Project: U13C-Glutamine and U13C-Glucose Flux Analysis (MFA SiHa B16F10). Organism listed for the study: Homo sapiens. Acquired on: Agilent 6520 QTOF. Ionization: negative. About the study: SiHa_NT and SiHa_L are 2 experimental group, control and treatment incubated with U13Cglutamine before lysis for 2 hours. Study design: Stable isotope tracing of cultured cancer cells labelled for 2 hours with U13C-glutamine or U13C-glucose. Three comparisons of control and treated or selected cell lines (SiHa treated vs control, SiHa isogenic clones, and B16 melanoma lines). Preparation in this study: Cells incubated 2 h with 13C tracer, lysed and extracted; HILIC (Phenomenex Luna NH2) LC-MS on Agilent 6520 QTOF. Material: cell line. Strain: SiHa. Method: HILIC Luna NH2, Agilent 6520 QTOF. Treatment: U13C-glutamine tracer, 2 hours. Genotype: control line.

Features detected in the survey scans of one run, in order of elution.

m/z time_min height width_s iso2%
338.895 32.92 1.0e3 54 -
286.101 32.95 9.5e2 7 -
193.056 32.97 2.1e3 10 -
285.045 32.97 1.5e3 12 -
337.899 32.98 1.4e3 89 -
249.029 33.00 1.9e3 7 -
873.671 33.02 1.1e3 40 -
150.938 33.05 9.8e2 8 -
291.099 33.07 1.2e3 25 -
285.048 33.07 1.2e3 4 -
442.136 33.08 1.1e3 154 -
329.095 33.13 9.1e2 8 -
326.030 33.15 3.0e3 6 -
435.083 33.15 2.8e3 7 -
272.100 33.15 1.1e3 17 -
209.934 33.15 9.0e2 175 -
253.020 33.22 1.4e3 6 -
291.095 33.23 9.5e2 12 -
194.937 33.28 2.1e3 14 -
465.156 33.30 1.8e3 27 -
389.307 33.30 1.3e3 25 -
958.972 33.33 9.2e2 93 -
880.020 33.35 1.3e3 32 -
209.069 33.35 1.2e3 19 -
266.150 33.37 1.6e3 69 -
367.241 33.42 1.2e3 8 -
141.015 33.45 1.3e3 75 -
327.025 33.47 9.4e2 14 -
143.107 33.48 1.1e3 54 -
456.831 33.48 9.6e2 7 -
389.310 33.50 1.3e3 10 -
326.028 33.52 1.5e3 6 -
873.667 33.52 9.7e2 77 -
272.101 33.52 9.5e2 11 -
249.030 33.57 2.1e3 52 -
325.025 33.57 1.6e3 9 -
706.633 33.57 9.4e2 114 -
407.157 33.60 8.9e2 72 -
600.236 33.62 9.3e2 38 -
138.939 33.67 9.9e2 38 -
261.059 33.67 9.7e2 5 -
208.070 33.70 2.4e3 333 -
177.041 33.70 1.9e3 13 -
192.904 33.75 9.3e2 11 -
199.169 33.78 9.3e2 58 -
253.019 33.80 1.5e3 77 -
209.067 33.80 1.1e3 23 -
171.140 33.80 1.1e3 7 -
286.098 33.82 1.1e3 10 -
192.902 33.82 1.0e3 60 -
270.881 33.83 1.1e3 33 -
212.075 33.85 1.1e3 64 -
171.137 33.88 1.0e3 13 -
338.897 33.88 1.0e3 33 -
291.101 33.88 1.0e3 26 -
327.029 33.93 9.8e2 13 -
326.032 33.97 1.4e3 34 -
186.972 33.97 9.1e2 8 -
289.059 34.03 2.3e3 64 -
150.935 34.08 1.1e3 30 -
261.060 34.13 9.5e2 7 -
286.101 34.13 9.3e2 76 -
274.052 34.13 9.0e2 7 -
176.928 34.15 9.5e2 22 -
435.081 34.18 9.9e2 41 -
337.900 34.22 1.2e3 15 -
270.882 34.22 1.0e3 17 -
684.590 34.27 9.5e2 158 -
261.055 34.28 9.5e2 18 -
418.077 34.28 8.9e2 45 -
844.610 34.30 9.4e2 49 -
233.924 34.32 1.6e3 81 -
249.030 34.35 2.4e3 20 -
234.924 34.38 1.5e3 6 -
274.057 34.40 9.9e2 13 -
289.057 34.45 1.9e3 14 -
98.952 34.45 1.1e3 18 -
211.078 34.48 1.7e3 14 -
286.101 34.55 1.1e3 25 -
318.148 34.57 1.0e3 18 -
234.922 34.62 1.3e3 24 -
266.151 34.62 1.2e3 48 -
143.107 34.67 1.0e3 37 -
335.901 34.68 1.2e3 35 -
345.090 34.70 9.3e2 23 -
192.901 34.75 9.6e2 18 -
270.881 34.77 9.0e2 19 -
